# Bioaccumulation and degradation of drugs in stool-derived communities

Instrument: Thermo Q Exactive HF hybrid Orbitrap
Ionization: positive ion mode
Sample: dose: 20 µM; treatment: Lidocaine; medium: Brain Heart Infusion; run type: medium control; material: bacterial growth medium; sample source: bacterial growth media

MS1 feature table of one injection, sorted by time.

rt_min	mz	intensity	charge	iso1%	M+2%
0.38	205.1436	1.5e6	-	-	-
0.38	222.1701	6.8e5	-	-	-
0.38	182.9772	5.9e5	-	-	-
0.38	384.3472	4.2e5	-	-	-
0.38	586.4324	3.6e5	-	-	-
0.39	338.3419	2.6e6	1	26	-
0.39	177.1122	8.8e5	-	-	-
0.39	226.1801	8.2e5	-	-	-
0.39	220.1697	6.2e5	-	-	-
0.39	163.0754	4.5e5	-	-	-
0.39	220.1333	3.7e5	-	-	-
0.39	244.1909	3.2e5	-	-	-
0.40	559.1654	2.9e6	1	32	-
0.40	600.1921	2.9e6	1	33	31
0.40	359.3156	2.4e6	-	-	-
0.40	130.0500	2.2e6	-	-	-
0.40	454.2617	2.1e6	1	32	-
0.40	179.1543	2.0e6	-	-	-
0.40	592.3895	1.8e6	-	-	-
0.40	500.2668	1.7e6	-	-	-
0.40	248.1477	1.7e6	-	-	-
0.40	213.1388	1.6e6	-	-	-
0.40	381.2975	1.1e6	-	-	-
0.40	239.1278	7.9e5	-	-	-
0.40	165.1387	6.7e5	-	-	-
0.40	393.2202	5.9e5	-	-	-
0.40	304.2021	4.3e5	-	-	-
0.40	557.1701	4.2e5	1	58	-
0.40	331.2845	4.4e6	1	19	-
0.40	172.9564	3.3e6	-	-	-
0.40	234.1321	2.9e6	2	22	-
0.40	224.0118	2.7e6	-	-	-
0.40	426.2302	2.0e6	-	-	-
0.40	472.2358	1.8e6	-	-	-
0.40	135.0918	1.6e6	-	-	-
0.40	250.1648	1.5e6	-	-	-
0.40	174.9533	1.2e6	-	-	-
0.40	151.1230	1.1e6	-	-	-
0.40	313.2737	1.0e6	-	-	-
0.40	188.0005	9.9e5	-	-	-
0.40	217.1071	9.8e5	-	-	-
0.40	213.9829	9.8e5	-	-	-
0.40	178.1227	8.9e5	-	-	-
0.40	199.9754	7.9e5	-	-	-
0.40	376.3423	7.3e5	-	-	-
0.40	341.9239	7.0e5	-	-	-
0.40	64.0163	6.5e5	-	-	-
0.40	175.1190	6.4e5	-	-	-
0.40	147.1128	5.8e5	-	-	-
0.40	228.0075	5.7e5	-	-	-
0.40	369.2459	5.3e5	-	-	-
0.40	239.2369	5.1e5	-	-	-
0.40	181.0146	4.2e5	-	-	-
0.40	131.9299	3.5e5	-	-	-
0.40	290.1863	3.4e5	-	-	-
0.41	531.1341	4.1e6	1	22	18
0.41	355.2845	3.9e6	-	-	-
0.41	572.1608	3.7e6	1	26	26
0.41	373.2951	3.7e6	-	-	-
0.41	222.1853	2.9e6	-	-	-
0.41	207.0864	1.8e6	-	-	-
0.41	348.3110	1.6e6	-	-	-
0.41	226.0121	1.3e6	-	-	-
0.41	150.0914	8.3e5	-	-	-
0.41	570.1653	4.9e5	-	-	-
0.41	529.1387	4.6e5	-	-	-
0.42	345.2638	3.7e6	-	-	-
0.42	460.2696	3.6e6	-	-	-
0.42	73.0653	2.9e6	-	-	-
0.42	229.1337	1.5e6	-	-	-
0.42	228.1959	1.4e6	-	-	-
0.42	219.1493	1.3e6	-	-	-
0.42	311.1855	1.2e6	-	-	-
0.42	164.1071	1.0e6	-	-	-
0.42	262.0745	1.0e6	-	-	-
0.42	119.0857	6.4e5	-	-	-
0.42	240.1231	6.4e5	-	-	-
0.42	222.1125	5.3e5	-	-	-
0.42	200.1646	4.1e5	-	-	-
0.42	91.0546	4.0e5	-	-	-
0.42	95.0859	3.4e5	-	-	-
0.42	138.0914	3.3e6	-	-	-
0.42	181.9883	2.4e6	-	-	-
0.42	223.9884	2.2e6	-	-	-
0.42	170.1176	2.1e6	-	-	-
0.42	184.1333	1.6e6	-	-	-
0.42	218.1176	1.5e6	-	-	-
0.42	195.1493	1.4e6	-	-	-
0.42	267.1705	1.4e6	-	-	-
0.42	146.0601	1.2e6	-	-	-
0.42	194.1177	1.2e6	-	-	-
0.42	215.1178	1.2e6	-	-	-
0.42	315.1916	1.0e6	-	-	-
0.42	242.2843	9.8e5	-	-	-
0.42	151.0755	9.1e5	-	-	-
0.42	236.1283	8.8e5	-	-	-
0.42	343.2231	8.7e5	-	-	-
0.42	243.1494	8.4e5	-	-	-
0.42	184.0969	8.3e5	-	-	-
0.42	251.1855	8.2e5	-	-	-
